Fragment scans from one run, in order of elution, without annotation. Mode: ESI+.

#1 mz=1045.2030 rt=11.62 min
- 149.0447 (80)
- 167.0555 (30)
- 221.0846 (22)
- 239.0950 (15)
- 299.0625 (22)
- 344.9770 (20)
- 359.0282 (14)
- 418.9946 (16)
- 460.9528 (25)
- 462.9497 (16)
- 534.9716 (15)
- 536.9684 (21)
- 594.9392 (18)
- 596.9365 (21)
- 610.9869 (17)
- 654.9059 (27)
- 655.9031 (27)
- 656.9024 (68)
- 669.9554 (17)
- 670.9565 (31)
- 729.9263 (15)
- 730.9213 (40)
- 742.9775 (17)
- 743.9758 (25)
- 744.9733 (100)
- 818.9909 (25)
- 833.0455 (52)
- 851.0532 (29)

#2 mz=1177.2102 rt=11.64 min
- 149.0447 (64)
- 167.0554 (82)
- 221.0852 (19)
- 225.0432 (29)
- 239.0952 (100)
- 240.0952 (27)
- 299.0623 (39)
- 344.9766 (21)
- 359.0284 (19)
- 418.9963 (50)
- 419.9965 (26)
- 460.9529 (30)
- 461.9525 (22)
- 478.9639 (20)
- 534.9709 (44)
- 535.9709 (38)
- 594.9402 (20)
- 668.9570 (35)
- 669.9564 (41)
- 742.9745 (19)
- 743.9778 (31)
- 788.8895 (48)
- 789.8904 (98)
- 803.9421 (30)
- 876.9582 (25)
- 877.9593 (79)
- 892.0204 (22)
- 966.0322 (67)

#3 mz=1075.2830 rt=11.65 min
- 149.0442 (6)
- 281.0513 (5)
- 282.0519 (3)
- 283.0497 (4)
- 285.0095 (11)
- 286.0101 (7)
- 287.0075 (8)
- 299.0620 (10)
- 300.0629 (6)
- 301.0596 (7)
- 343.0147 (4)
- 355.0697 (18)
- 356.0699 (18)
- 357.0676 (23)
- 358.0678 (12)
- 359.0271 (8)
- 359.0673 (3)
- 360.0277 (7)
- 361.0258 (12)
- 362.0264 (6)
- 371.1011 (5)
- 372.1006 (5)
- 373.0992 (7)
- 374.0980 (5)
- 430.0893 (4)
- 431.0877 (7)
- 432.0876 (5)
- 1075.2830 (100)

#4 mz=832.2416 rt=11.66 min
- 91.0568 (10)
- 149.0443 (38)
- 167.0547 (13)
- 221.0839 (39)
- 222.0848 (14)
- 225.0427 (16)
- 239.0943 (29)
- 240.0950 (10)
- 268.9779 (9)
- 281.0510 (29)
- 282.0517 (15)
- 285.0096 (26)
- 286.0102 (11)
- 299.0616 (56)
- 300.0621 (30)
- 341.0178 (10)
- 344.9764 (12)
- 355.0693 (100)
- 356.0700 (81)
- 359.0280 (21)
- 360.0280 (15)
- 415.0366 (13)
- 416.0376 (12)
- 418.9966 (7)
- 419.9946 (6)
- 429.0873 (9)
- 430.0887 (11)
- 504.1085 (6)

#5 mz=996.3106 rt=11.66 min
- 149.0447 (25)
- 223.0639 (14)
- 225.0428 (15)
- 268.9782 (16)
- 281.0517 (24)
- 282.0527 (12)
- 285.0103 (54)
- 286.0108 (28)
- 287.0081 (20)
- 299.0624 (44)
- 300.0630 (24)
- 301.0602 (21)
- 341.0183 (18)
- 342.0187 (13)
- 355.0700 (100)
- 356.0707 (80)
- 357.0683 (64)
- 358.0685 (25)
- 359.0284 (54)
- 360.0291 (35)
- 361.0264 (31)
- 362.0265 (11)
- 371.1015 (30)
- 372.1017 (22)
- 373.0981 (18)
- 429.0899 (25)
- 430.0899 (23)
- 431.0882 (22)

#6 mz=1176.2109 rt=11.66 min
- 149.0444 (81)
- 167.0551 (25)
- 221.0843 (50)
- 225.0431 (20)
- 239.0949 (41)
- 299.0618 (27)
- 344.9765 (19)
- 355.0695 (15)
- 359.0278 (18)
- 400.9854 (16)
- 418.9944 (42)
- 460.9508 (41)
- 475.0031 (15)
- 478.9642 (11)
- 534.9700 (52)
- 594.9378 (29)
- 608.9883 (17)
- 654.9030 (20)
- 668.9550 (44)
- 714.8690 (22)
- 728.9204 (16)
- 742.9743 (28)
- 788.8881 (100)
- 802.9393 (36)
- 862.9116 (12)
- 876.9580 (64)
- 891.0089 (15)
- 965.0281 (54)

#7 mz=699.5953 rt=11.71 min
- 83.0866 (8)
- 85.1023 (10)
- 89.0068 (6)
- 91.0586 (6)
- 97.1025 (11)
- 105.0019 (100)
- 111.1183 (5)
- 149.0471 (5)
- 223.0676 (9)
- 225.0468 (4)
- 268.9832 (5)
- 281.0562 (9)
- 285.0150 (15)
- 299.0674 (16)
- 341.0245 (6)
- 355.0759 (46)
- 359.0346 (13)
- 371.1075 (16)
- 429.0970 (10)
- 429.3114 (15)
- 699.6016 (5)

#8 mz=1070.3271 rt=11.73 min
- 149.0445 (13)
- 167.0551 (5)
- 223.0634 (9)
- 225.0427 (10)
- 268.9781 (14)
- 281.0511 (18)
- 285.0095 (41)
- 299.0616 (36)
- 324.9861 (4)
- 341.0173 (18)
- 355.0690 (100)
- 359.0275 (51)
- 371.1002 (28)
- 373.0795 (4)
- 415.0359 (4)
- 429.0879 (29)
- 445.1193 (9)

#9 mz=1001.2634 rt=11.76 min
- 149.0441 (6)
- 281.0508 (6)
- 282.0520 (5)
- 285.0096 (13)
- 286.0098 (8)
- 287.0074 (13)
- 288.0082 (5)
- 299.0620 (10)
- 300.0626 (8)
- 301.0599 (10)
- 343.0159 (6)
- 355.0695 (19)
- 356.0700 (22)
- 357.0676 (34)
- 358.0677 (20)
- 359.0268 (9)
- 359.0670 (7)
- 360.0284 (8)
- 361.0261 (15)
- 362.0262 (10)
- 371.1005 (6)
- 372.1014 (8)
- 373.0988 (9)
- 374.0991 (6)
- 430.0892 (5)
- 431.0882 (9)
- 432.0879 (8)
- 1001.2648 (100)

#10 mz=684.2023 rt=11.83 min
- 91.0572 (21)
- 149.0448 (31)
- 167.0554 (12)
- 221.0845 (35)
- 223.0637 (5)
- 225.0431 (28)
- 227.0224 (9)
- 239.0951 (28)
- 268.9786 (8)
- 281.0516 (11)
- 285.0100 (21)
- 295.1032 (6)
- 299.0620 (20)
- 324.9869 (8)
- 341.0181 (41)
- 342.9973 (5)
- 355.0697 (64)
- 359.0283 (100)
- 400.9848 (6)
- 418.9952 (10)
- 429.0887 (85)

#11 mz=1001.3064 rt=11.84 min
- 149.0440 (25)
- 281.0506 (20)
- 283.0484 (19)
- 285.0093 (41)
- 286.0096 (27)
- 287.0069 (38)
- 288.0077 (15)
- 299.0615 (36)
- 300.0622 (27)
- 301.0593 (35)
- 302.0592 (15)
- 343.0149 (18)
- 355.0689 (67)
- 356.0695 (68)
- 357.0671 (100)
- 358.0672 (62)
- 359.0262 (29)
- 359.0663 (18)
- 360.0273 (29)
- 361.0257 (47)
- 362.0257 (28)
- 371.0999 (19)
- 372.1009 (20)
- 373.0982 (32)
- 374.0969 (17)
- 430.0888 (17)
- 431.0867 (28)
- 432.0866 (22)

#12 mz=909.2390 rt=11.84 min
- 149.0447 (26)
- 167.0548 (10)
- 221.0833 (8)
- 223.0636 (25)
- 225.0430 (23)
- 239.0937 (7)
- 268.9781 (14)
- 269.9782 (7)
- 281.0516 (27)
- 282.0520 (10)
- 285.0100 (53)
- 286.0108 (19)
- 299.0620 (50)
- 300.0633 (28)
- 341.0192 (17)
- 342.0187 (11)
- 355.0701 (100)
- 356.0709 (70)
- 359.0286 (33)
- 360.0287 (22)
- 371.1011 (26)
- 372.1028 (18)
- 415.0384 (8)
- 418.9951 (7)
- 419.9938 (9)
- 429.0876 (18)
- 430.0910 (21)
- 490.0553 (8)

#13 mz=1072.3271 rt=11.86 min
- 149.0443 (21)
- 223.0631 (10)
- 225.0423 (12)
- 268.9778 (16)
- 281.0507 (20)
- 282.0516 (6)
- 285.0094 (43)
- 286.0095 (14)
- 287.0072 (10)
- 299.0613 (41)
- 300.0623 (13)
- 301.0594 (11)
- 341.0172 (17)
- 342.0174 (8)
- 343.0123 (7)
- 355.0686 (100)
- 356.0692 (43)
- 357.0669 (41)
- 359.0272 (51)
- 360.0276 (19)
- 361.0250 (19)
- 371.0999 (28)
- 372.1006 (13)
- 373.0952 (11)
- 429.0879 (24)
- 430.0882 (14)
- 431.0862 (15)
- 445.1191 (7)

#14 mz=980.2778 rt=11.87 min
- 149.0447 (52)
- 167.0553 (19)
- 221.0844 (56)
- 222.0853 (15)
- 225.0430 (40)
- 226.0434 (10)
- 227.0222 (13)
- 239.0948 (43)
- 240.0958 (12)
- 281.0515 (45)
- 282.0520 (19)
- 285.0099 (25)
- 295.1030 (9)
- 299.0620 (100)
- 300.0627 (40)
- 341.0178 (23)
- 342.0182 (13)
- 344.9761 (18)
- 355.0695 (64)
- 356.0701 (36)
- 359.0280 (62)
- 360.0284 (32)
- 415.0368 (20)
- 416.0372 (17)
- 429.0884 (44)
- 430.0894 (35)
- 503.1073 (16)
- 504.1078 (16)

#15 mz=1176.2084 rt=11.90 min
- 149.0443 (100)
- 167.0552 (35)
- 221.0843 (52)
- 225.0427 (25)
- 239.0945 (40)
- 299.0619 (23)
- 344.9754 (18)
- 418.9952 (38)
- 419.9956 (17)
- 420.9930 (17)
- 460.9520 (30)
- 462.9503 (19)
- 534.9707 (32)
- 535.9716 (25)
- 536.9684 (28)
- 668.9548 (22)
- 669.9553 (18)
- 670.9539 (31)
- 716.8687 (21)
- 744.9719 (32)
- 788.8918 (30)
- 789.8890 (43)
- 790.8860 (100)
- 804.9390 (41)
- 877.9595 (20)
- 878.9564 (66)
- 893.0091 (22)
- 967.0281 (68)

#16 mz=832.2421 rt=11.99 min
- 91.0570 (7)
- 149.0445 (23)
- 167.0551 (9)
- 221.0843 (28)
- 225.0430 (13)
- 227.0220 (4)
- 239.0947 (24)
- 268.9783 (8)
- 281.0512 (23)
- 285.0095 (24)
- 299.0617 (51)
- 341.0172 (7)
- 344.9759 (11)
- 355.0691 (100)
- 359.0277 (22)
- 373.0797 (4)
- 415.0360 (12)
- 418.9946 (6)
- 429.0883 (11)
- 503.1077 (5)

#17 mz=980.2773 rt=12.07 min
- 149.0447 (52)
- 167.0554 (18)
- 221.0844 (54)
- 225.0430 (38)
- 227.0222 (12)
- 239.0949 (40)
- 268.9785 (7)
- 281.0514 (53)
- 283.0308 (6)
- 285.0098 (26)
- 295.1035 (11)
- 299.0620 (100)
- 324.9868 (7)
- 341.0179 (27)
- 342.9972 (4)
- 344.9761 (20)
- 355.0696 (76)
- 359.0281 (70)
- 369.1213 (5)
- 400.9846 (5)
- 415.0367 (26)
- 418.9955 (10)
- 429.0885 (57)
- 503.1072 (23)

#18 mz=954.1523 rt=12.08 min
- 149.0447 (59)
- 167.0554 (24)
- 221.0846 (15)
- 225.0435 (8)
- 239.0952 (13)
- 281.0522 (9)
- 285.0136 (7)
- 299.0621 (21)
- 324.9876 (8)
- 341.0185 (8)
- 344.9756 (12)
- 355.0727 (7)
- 359.0274 (17)
- 400.9869 (13)
- 415.0359 (7)
- 418.9958 (25)
- 460.9518 (28)
- 475.0048 (6)
- 478.9630 (6)
- 534.9701 (33)
- 594.9391 (7)
- 608.9902 (34)
- 654.9042 (98)
- 668.9556 (36)
- 672.9230 (8)
- 742.9755 (100)
- 831.0453 (65)
- 849.0515 (21)

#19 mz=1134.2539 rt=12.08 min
- 149.0449 (93)
- 167.0553 (30)
- 221.0849 (71)
- 225.0432 (35)
- 239.0954 (60)
- 281.0516 (19)
- 285.0110 (11)
- 299.0630 (42)
- 344.9769 (23)
- 355.0700 (17)
- 359.0287 (24)
- 400.9867 (18)
- 418.9963 (41)
- 460.9530 (38)
- 475.0045 (13)
- 478.9616 (11)
- 534.9717 (50)
- 594.9390 (55)
- 608.9899 (32)
- 612.9485 (18)
- 654.9058 (33)
- 668.9579 (22)
- 683.0049 (14)
- 728.9244 (100)
- 742.9764 (50)
- 816.9938 (63)
- 831.0506 (16)
- 905.0654 (35)

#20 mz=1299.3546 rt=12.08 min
- 149.0444 (40)
- 221.0844 (15)
- 225.0429 (20)
- 268.9780 (15)
- 281.0518 (27)
- 282.0522 (17)
- 285.0099 (54)
- 286.0105 (33)
- 287.0074 (36)
- 299.0620 (56)
- 300.0632 (28)
- 301.0597 (27)
- 341.0171 (16)
- 342.0199 (17)
- 343.0153 (18)
- 355.0695 (97)
- 356.0703 (77)
- 357.0678 (100)
- 358.0683 (44)
- 359.0282 (44)
- 360.0279 (39)
- 361.0265 (52)
- 362.0276 (23)
- 373.0954 (21)
- 429.0887 (26)
- 430.0908 (23)
- 431.0870 (32)
- 432.0882 (18)

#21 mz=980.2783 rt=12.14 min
- 149.0447 (47)
- 167.0555 (17)
- 221.0845 (49)
- 225.0430 (34)
- 227.0221 (10)
- 239.0950 (40)
- 268.9785 (8)
- 281.0515 (52)
- 283.0307 (5)
- 285.0099 (23)
- 295.1038 (10)
- 299.0620 (100)
- 324.9871 (6)
- 341.0180 (26)
- 342.9969 (4)
- 344.9762 (19)
- 355.0696 (75)
- 359.0282 (66)
- 369.1218 (5)
- 400.9850 (5)
- 415.0366 (26)
- 418.9955 (8)
- 429.0886 (54)
- 503.1076 (24)

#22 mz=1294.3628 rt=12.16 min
- 149.0444 (16)
- 167.0551 (5)
- 221.0843 (9)
- 223.0634 (7)
- 225.0428 (13)
- 227.0218 (4)
- 239.0944 (6)
- 268.9781 (13)
- 281.0513 (20)
- 285.0097 (45)
- 299.0618 (43)
- 324.9866 (5)
- 341.0175 (21)
- 344.9758 (5)
- 355.0693 (100)
- 359.0278 (52)
- 371.1005 (21)
- 415.0372 (6)
- 429.0882 (31)
- 445.1194 (8)
- 503.1072 (4)

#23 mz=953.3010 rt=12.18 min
- 137.0002 (4)
- 149.0441 (5)
- 211.0187 (9)
- 223.0627 (4)
- 285.0093 (9)
- 299.0612 (9)
- 341.0175 (4)
- 355.0697 (20)
- 356.0700 (15)
- 359.0273 (9)
- 360.0301 (7)
- 371.1009 (9)
- 372.1017 (6)
- 429.0843 (5)
- 430.0881 (8)
- 433.0748 (21)
- 434.0758 (9)
- 435.0738 (11)
- 467.1028 (14)
- 468.1013 (10)
- 469.1003 (16)
- 507.0928 (6)
- 541.1203 (72)
- 542.1208 (51)
- 543.1188 (100)
- 615.1392 (10)
- 616.1380 (13)
- 617.1375 (29)

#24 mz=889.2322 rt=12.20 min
- 149.0443 (55)
- 167.0549 (20)
- 221.0841 (48)
- 222.0846 (15)
- 225.0425 (42)
- 226.0432 (11)
- 227.0217 (14)
- 239.0943 (44)
- 240.0952 (10)
- 268.9779 (16)
- 281.0508 (30)
- 282.0510 (12)
- 285.0094 (43)
- 286.0099 (18)
- 299.0615 (62)
- 300.0615 (28)
- 341.0174 (38)
- 342.0181 (23)
- 344.9753 (11)
- 355.0691 (99)
- 356.0698 (58)
- 359.0276 (100)
- 360.0277 (58)
- 416.0380 (9)
- 418.9951 (12)
- 419.9947 (10)
- 429.0881 (58)
- 430.0887 (48)

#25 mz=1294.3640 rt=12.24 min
- 149.0448 (17)
- 167.0554 (6)
- 221.0846 (9)
- 223.0638 (8)
- 225.0431 (14)
- 227.0224 (4)
- 239.0951 (6)
- 268.9785 (14)
- 281.0515 (22)
- 285.0100 (44)
- 299.0621 (43)
- 324.9869 (5)
- 341.0179 (19)
- 342.9968 (4)
- 344.9759 (5)
- 355.0696 (100)
- 359.0281 (56)
- 371.1007 (23)
- 373.0803 (5)
- 415.0363 (7)
- 429.0886 (33)
- 445.1197 (8)

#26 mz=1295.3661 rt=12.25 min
- 149.0448 (30)
- 221.0847 (12)
- 225.0431 (19)
- 268.9787 (15)
- 281.0522 (27)
- 285.0104 (57)
- 286.0109 (28)
- 287.0087 (26)
- 299.0624 (47)
- 300.0631 (30)
- 301.0606 (26)
- 341.0183 (20)
- 342.0182 (14)
- 343.0150 (14)
- 355.0701 (100)
- 356.0709 (64)
- 357.0681 (70)
- 358.0681 (19)
- 359.0285 (57)
- 360.0289 (32)
- 361.0267 (43)
- 362.0269 (12)
- 371.1014 (21)
- 372.1022 (15)
- 373.0984 (16)
- 429.0898 (26)
- 430.0903 (23)
- 431.0876 (23)

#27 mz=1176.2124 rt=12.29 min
- 149.0457 (100)
- 167.0565 (40)
- 221.0861 (61)
- 239.0971 (60)
- 299.0645 (33)
- 344.9793 (20)
- 418.9984 (41)
- 419.9997 (19)
- 460.9554 (45)
- 461.9577 (26)
- 534.9750 (46)
- 535.9750 (38)
- 594.9445 (24)
- 595.9420 (19)
- 668.9622 (36)
- 669.9600 (41)
- 715.8754 (22)
- 742.9802 (22)
- 743.9799 (29)
- 788.8956 (47)
- 789.8953 (100)
- 802.9465 (19)
- 803.9478 (39)
- 863.9130 (22)
- 876.9686 (22)
- 877.9669 (65)
- 892.0170 (24)
- 966.0378 (79)

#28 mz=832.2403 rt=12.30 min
- 91.0569 (8)
- 149.0444 (31)
- 167.0551 (11)
- 221.0841 (35)
- 222.0848 (12)
- 225.0429 (18)
- 226.0436 (7)
- 239.0946 (29)
- 240.0956 (10)
- 268.9793 (9)
- 281.0509 (25)
- 282.0521 (13)
- 285.0097 (30)
- 286.0109 (15)
- 299.0616 (58)
- 300.0622 (26)
- 341.0171 (8)
- 344.9752 (12)
- 355.0694 (100)
- 356.0700 (83)
- 359.0279 (22)
- 360.0291 (15)
- 415.0349 (11)
- 416.0360 (11)
- 418.9948 (7)
- 419.9954 (7)
- 429.0882 (11)
- 430.0883 (11)

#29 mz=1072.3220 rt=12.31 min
- 149.0443 (22)
- 167.0548 (8)
- 221.0842 (7)
- 223.0633 (13)
- 225.0425 (14)
- 268.9779 (15)
- 281.0509 (21)
- 282.0521 (8)
- 285.0095 (50)
- 286.0100 (18)
- 287.0080 (6)
- 299.0616 (42)
- 300.0624 (16)
- 341.0173 (18)
- 342.0177 (9)
- 355.0690 (100)
- 356.0696 (55)
- 357.0671 (16)
- 358.0672 (6)
- 359.0276 (49)
- 360.0279 (28)
- 361.0261 (9)
- 371.1005 (24)
- 372.1011 (14)
- 429.0880 (22)
- 430.0893 (21)
- 431.0872 (6)
- 445.1193 (7)

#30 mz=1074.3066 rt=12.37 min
- 149.0442 (24)
- 221.0841 (8)
- 223.0633 (13)
- 225.0426 (14)
- 268.9782 (16)
- 281.0512 (24)
- 282.0521 (8)
- 285.0097 (47)
- 286.0104 (15)
- 287.0076 (13)
- 299.0619 (43)
- 300.0626 (16)
- 301.0596 (13)
- 341.0181 (19)
- 342.0183 (8)
- 343.0139 (8)
- 355.0697 (100)
- 356.0703 (45)
- 357.0679 (44)
- 359.0283 (49)
- 360.0285 (22)
- 361.0263 (20)
- 371.1010 (24)
- 372.1019 (12)
- 373.0962 (11)
- 429.0892 (26)
- 430.0901 (15)
- 431.0879 (16)

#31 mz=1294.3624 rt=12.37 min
- 149.0444 (18)
- 167.0551 (5)
- 221.0841 (9)
- 223.0633 (8)
- 225.0427 (13)
- 227.0220 (4)
- 239.0946 (6)
- 268.9781 (13)
- 281.0510 (22)
- 285.0095 (45)
- 299.0616 (43)
- 324.9864 (5)
- 341.0171 (20)
- 344.9753 (6)
- 355.0688 (100)
- 359.0274 (57)
- 371.1000 (22)
- 415.0360 (7)
- 429.0877 (33)
- 445.1190 (8)
- 503.1068 (4)

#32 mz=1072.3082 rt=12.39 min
- 149.0446 (16)
- 167.0552 (5)
- 221.0843 (6)
- 223.0635 (10)
- 225.0428 (11)
- 239.0947 (4)
- 268.9780 (13)
- 281.0510 (20)
- 285.0095 (43)
- 299.0616 (39)
- 324.9863 (4)
- 341.0172 (20)
- 344.9753 (5)
- 355.0688 (100)
- 359.0274 (48)
- 371.1001 (26)
- 415.0356 (6)
- 429.0877 (31)
- 445.1189 (9)

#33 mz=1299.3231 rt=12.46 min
- 149.0442 (5)
- 225.0423 (3)
- 268.9778 (3)
- 281.0510 (3)
- 285.0095 (8)
- 286.0102 (5)
- 287.0073 (5)
- 299.0616 (8)
- 300.0621 (5)
- 301.0600 (5)
- 341.0172 (3)
- 343.0154 (3)
- 355.0692 (13)
- 356.0698 (10)
- 357.0674 (14)
- 358.0675 (5)
- 359.0271 (7)
- 360.0277 (5)
- 361.0259 (7)
- 362.0259 (3)
- 371.1003 (3)
- 372.1007 (2)
- 373.0975 (3)
- 429.0885 (3)
- 430.0889 (3)
- 431.0873 (4)
- 432.0861 (2)
- 1299.3176 (100)

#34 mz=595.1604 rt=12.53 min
- 75.0433 (9)
- 91.0572 (43)
- 149.0448 (22)
- 167.0542 (7)
- 221.0845 (20)
- 222.0852 (8)
- 223.0822 (10)
- 239.0951 (21)
- 240.0955 (5)
- 241.0922 (11)
- 268.9780 (18)
- 269.9784 (9)
- 270.9769 (12)
- 281.0512 (11)
- 283.0499 (8)
- 285.0099 (41)
- 286.0102 (20)
- 287.0078 (39)
- 299.0613 (21)
- 300.0623 (10)
- 301.0606 (19)
- 310.3111 (8)
- 311.3139 (10)
- 355.0692 (63)
- 356.0699 (44)
- 357.0173 (6)
- 357.0675 (100)
- 420.9934 (8)

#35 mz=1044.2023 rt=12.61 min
- 149.0446 (100)
- 167.0554 (38)
- 221.0845 (61)
- 225.0429 (29)
- 239.0953 (53)
- 281.0518 (12)
- 285.0103 (10)
- 299.0621 (33)
- 344.9764 (27)
- 355.0683 (11)
- 359.0286 (15)
- 400.9867 (15)
- 415.0318 (10)
- 418.9964 (30)
- 460.9526 (42)
- 475.0056 (14)
- 534.9710 (47)
- 594.9378 (52)
- 608.9896 (37)
- 612.9501 (15)
- 654.9042 (35)
- 668.9567 (25)
- 683.0064 (17)
- 728.9230 (74)
- 742.9759 (51)
- 816.9944 (49)
- 831.0455 (12)
- 905.0615 (14)

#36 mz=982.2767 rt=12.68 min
- 149.0446 (78)
- 150.0450 (18)
- 167.0553 (28)
- 221.0844 (63)
- 222.0853 (27)
- 223.0820 (17)
- 225.0429 (46)
- 239.0948 (49)
- 240.0956 (24)
- 281.0512 (47)
- 282.0518 (31)
- 285.0100 (27)
- 299.0619 (100)
- 300.0626 (60)
- 301.0597 (50)
- 341.0175 (23)
- 355.0693 (59)
- 356.0699 (51)
- 357.0675 (45)
- 359.0282 (57)
- 360.0284 (42)
- 361.0264 (39)
- 416.0377 (18)
- 417.0347 (18)
- 429.0881 (36)
- 430.0894 (36)
- 431.0870 (37)
- 432.0864 (18)

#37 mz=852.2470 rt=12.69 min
- 91.0568 (11)
- 149.0443 (23)
- 167.0549 (10)
- 221.0843 (9)
- 223.0632 (19)
- 225.0424 (12)
- 239.0944 (6)
- 268.9781 (11)
- 281.0513 (22)
- 285.0096 (37)
- 297.0824 (4)
- 299.0617 (45)
- 341.0178 (16)
- 355.0694 (100)
- 359.0280 (41)
- 371.1004 (30)
- 373.0818 (5)
- 415.0346 (4)
- 417.0357 (4)
- 429.0892 (21)
- 445.1198 (10)
- 460.9522 (4)
- 462.9494 (9)
- 477.0009 (4)
- 551.0209 (5)
- 639.0913 (6)

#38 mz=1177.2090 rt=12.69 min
- 149.0449 (100)
- 167.0555 (33)
- 221.0852 (47)
- 225.0440 (18)
- 239.0955 (44)
- 299.0626 (28)
- 344.9770 (18)
- 418.9962 (31)
- 420.9936 (16)
- 460.9535 (28)
- 462.9498 (16)
- 534.9723 (27)
- 535.9731 (20)
- 536.9719 (23)
- 656.9048 (15)
- 668.9557 (22)
- 669.9586 (16)
- 670.9556 (38)
- 716.8758 (15)
- 744.9742 (23)
- 788.8942 (30)
- 789.8912 (37)
- 790.8890 (86)
- 804.9404 (37)
- 877.9587 (20)
- 878.9600 (54)
- 893.0135 (19)
- 967.0309 (55)

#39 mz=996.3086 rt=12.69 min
- 149.0444 (13)
- 223.0636 (10)
- 225.0429 (9)
- 268.9780 (10)
- 281.0513 (19)
- 285.0096 (38)
- 299.0617 (34)
- 341.0177 (16)
- 355.0692 (100)
- 359.0278 (49)
- 371.1003 (29)
- 429.0883 (26)
- 445.1193 (8)

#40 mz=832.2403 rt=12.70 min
- 91.0569 (10)
- 149.0443 (37)
- 167.0553 (17)
- 221.0842 (38)
- 222.0847 (15)
- 225.0426 (17)
- 239.0945 (31)
- 240.0954 (9)
- 268.9777 (9)
- 281.0515 (26)
- 282.0516 (14)
- 285.0093 (28)
- 286.0106 (9)
- 299.0616 (57)
- 300.0623 (26)
- 341.0171 (7)
- 342.0181 (7)
- 344.9763 (12)
- 345.9763 (6)
- 355.0693 (100)
- 356.0699 (78)
- 359.0280 (19)
- 360.0284 (16)
- 415.0371 (15)
- 416.0365 (9)
- 419.9955 (7)
- 429.0894 (11)
- 430.0898 (9)

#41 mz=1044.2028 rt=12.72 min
- 149.0447 (49)
- 167.0554 (64)
- 221.0847 (18)
- 225.0431 (25)
- 227.0224 (10)
- 239.0951 (100)
- 285.0105 (8)
- 299.0621 (38)
- 344.9763 (24)
- 355.0697 (14)
- 359.0282 (23)
- 415.0372 (11)
- 418.9958 (31)
- 460.9520 (24)
- 475.0036 (14)
- 478.9621 (13)
- 534.9704 (38)
- 594.9376 (44)
- 608.9895 (30)
- 612.9471 (15)
- 654.9039 (29)
- 668.9551 (21)
- 683.0072 (17)
- 728.9219 (62)
- 742.9741 (50)
- 816.9924 (51)
- 831.0445 (11)
- 905.0615 (23)

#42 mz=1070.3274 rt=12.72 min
- 149.0448 (14)
- 167.0556 (6)
- 221.0847 (5)
- 223.0641 (8)
- 225.0431 (8)
- 268.9790 (10)
- 281.0521 (20)
- 285.0105 (39)
- 299.0623 (36)
- 341.0184 (18)
- 344.9759 (5)
- 355.0701 (100)
- 359.0287 (49)
- 371.1013 (27)
- 373.0799 (4)
- 415.0373 (5)
- 429.0896 (32)
- 445.1207 (9)

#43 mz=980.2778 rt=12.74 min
- 149.0446 (47)
- 167.0553 (18)
- 221.0843 (50)
- 225.0428 (37)
- 227.0220 (12)
- 239.0947 (40)
- 268.9780 (8)
- 281.0511 (49)
- 283.0303 (5)
- 285.0096 (25)
- 295.1034 (10)
- 299.0616 (100)
- 324.9866 (7)
- 341.0174 (26)
- 342.9962 (4)
- 344.9755 (19)
- 355.0690 (73)
- 359.0276 (73)
- 400.9842 (4)
- 415.0358 (26)
- 418.9947 (9)
- 429.0879 (52)
- 503.1064 (23)

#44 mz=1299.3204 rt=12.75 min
- 149.0441 (5)
- 225.0425 (3)
- 281.0514 (4)
- 282.0516 (2)
- 285.0098 (7)
- 286.0099 (4)
- 287.0074 (4)
- 299.0616 (6)
- 300.0625 (4)
- 301.0597 (4)
- 341.0174 (3)
- 343.0141 (2)
- 355.0692 (11)
- 356.0700 (9)
- 357.0675 (12)
- 358.0676 (5)
- 359.0275 (6)
- 360.0277 (5)
- 361.0257 (6)
- 362.0260 (3)
- 371.1005 (3)
- 372.1008 (2)
- 373.0971 (2)
- 429.0886 (3)
- 430.0893 (3)
- 431.0873 (4)
- 432.0885 (2)
- 1299.3187 (100)

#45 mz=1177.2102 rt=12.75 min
- 149.0446 (100)
- 167.0554 (33)
- 221.0845 (56)
- 225.0429 (20)
- 239.0951 (41)
- 299.0624 (23)
- 344.9762 (18)
- 418.9958 (36)
- 419.9955 (17)
- 460.9524 (32)
- 461.9530 (24)
- 534.9706 (43)
- 535.9708 (25)
- 594.9356 (19)
- 595.9393 (18)
- 668.9560 (34)
- 669.9562 (40)
- 715.8705 (17)
- 742.9755 (17)
- 743.9756 (31)
- 788.8906 (51)
- 789.8898 (82)
- 802.9392 (17)
- 803.9427 (33)
- 876.9601 (22)
- 877.9591 (60)
- 892.0142 (18)
- 966.0305 (56)

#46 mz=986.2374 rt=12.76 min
- 149.0446 (65)
- 167.0553 (96)
- 168.0557 (18)
- 225.0429 (21)
- 239.0948 (79)
- 240.0954 (26)
- 241.0928 (24)
- 299.0619 (55)
- 300.0624 (23)
- 301.0598 (39)
- 344.9756 (18)
- 355.0702 (18)
- 357.0679 (19)
- 359.0277 (20)
- 361.0257 (22)
- 418.9949 (18)
- 420.9926 (19)
- 462.9487 (16)
- 534.9702 (26)
- 535.9708 (30)
- 536.9673 (43)
- 594.9371 (22)
- 595.9363 (25)
- 596.9350 (50)
- 668.9554 (35)
- 669.9546 (40)
- 670.9531 (100)
- 685.0049 (21)

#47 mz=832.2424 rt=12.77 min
- 91.0571 (10)
- 149.0446 (38)
- 167.0553 (13)
- 221.0844 (39)
- 222.0851 (14)
- 225.0429 (15)
- 239.0950 (28)
- 240.0962 (12)
- 281.0513 (28)
- 282.0523 (14)
- 285.0098 (31)
- 286.0105 (14)
- 299.0619 (64)
- 300.0627 (29)
- 341.0174 (8)
- 344.9763 (11)
- 345.9758 (7)
- 355.0695 (100)
- 356.0699 (79)
- 359.0276 (23)
- 360.0287 (15)
- 415.0371 (11)
- 416.0374 (13)
- 418.9951 (8)
- 419.9964 (6)
- 429.0879 (9)
- 430.0891 (8)
- 504.1072 (6)

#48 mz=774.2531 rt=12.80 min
- 91.0571 (10)
- 149.0447 (11)
- 223.0634 (12)
- 225.0432 (7)
- 237.0795 (8)
- 268.9785 (13)
- 281.0517 (17)
- 285.0100 (35)
- 297.0824 (5)
- 299.0621 (33)
- 341.0179 (14)
- 355.0697 (100)
- 359.0285 (39)
- 371.1009 (32)
- 429.0887 (23)
- 445.1200 (8)

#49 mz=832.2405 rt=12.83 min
- 91.0571 (9)
- 149.0446 (32)
- 167.0553 (14)
- 221.0843 (32)
- 222.0853 (14)
- 225.0430 (16)
- 239.0947 (27)
- 240.0962 (12)
- 268.9783 (9)
- 281.0512 (27)
- 282.0523 (15)
- 285.0099 (28)
- 286.0104 (12)
- 299.0618 (54)
- 300.0626 (29)
- 341.0175 (9)
- 344.9762 (12)
- 345.9760 (8)
- 355.0694 (100)
- 356.0700 (72)
- 359.0279 (21)
- 360.0281 (16)
- 415.0363 (12)
- 416.0371 (11)
- 418.9937 (6)
- 429.0888 (9)
- 430.0895 (10)
- 504.1080 (7)

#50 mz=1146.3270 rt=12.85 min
- 149.0444 (19)
- 167.0558 (5)
- 221.0840 (10)
- 223.0634 (8)
- 225.0429 (10)
- 239.0943 (7)
- 268.9775 (12)
- 281.0508 (22)
- 285.0094 (37)
- 299.0617 (43)
- 324.9858 (5)
- 341.0175 (21)
- 344.9764 (5)
- 355.0693 (100)
- 357.0637 (4)
- 359.0278 (55)
- 371.1003 (25)
- 415.0334 (5)
- 429.0882 (34)
- 445.1180 (9)

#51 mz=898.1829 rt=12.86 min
- 149.0446 (100)
- 150.0453 (24)
- 151.0415 (29)
- 167.0553 (37)
- 221.0851 (28)
- 222.0853 (13)
- 223.0810 (14)
- 239.0945 (23)
- 241.0930 (15)
- 281.0505 (14)
- 299.0642 (15)
- 300.0626 (13)
- 346.9722 (13)
- 461.9501 (15)
- 462.9487 (32)
- 464.9479 (13)
- 482.9617 (14)
- 595.9379 (18)
- 596.9365 (65)
- 597.9363 (59)
- 598.9345 (79)
- 610.9922 (26)
- 612.9883 (29)
- 616.9426 (19)
- 685.0065 (26)
- 686.0064 (24)
- 687.0038 (53)
- 775.0767 (25)

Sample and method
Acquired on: Orbitrap ID-X
Method: Orbitrap ID-X LC-MS/MS
Run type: standard
Project: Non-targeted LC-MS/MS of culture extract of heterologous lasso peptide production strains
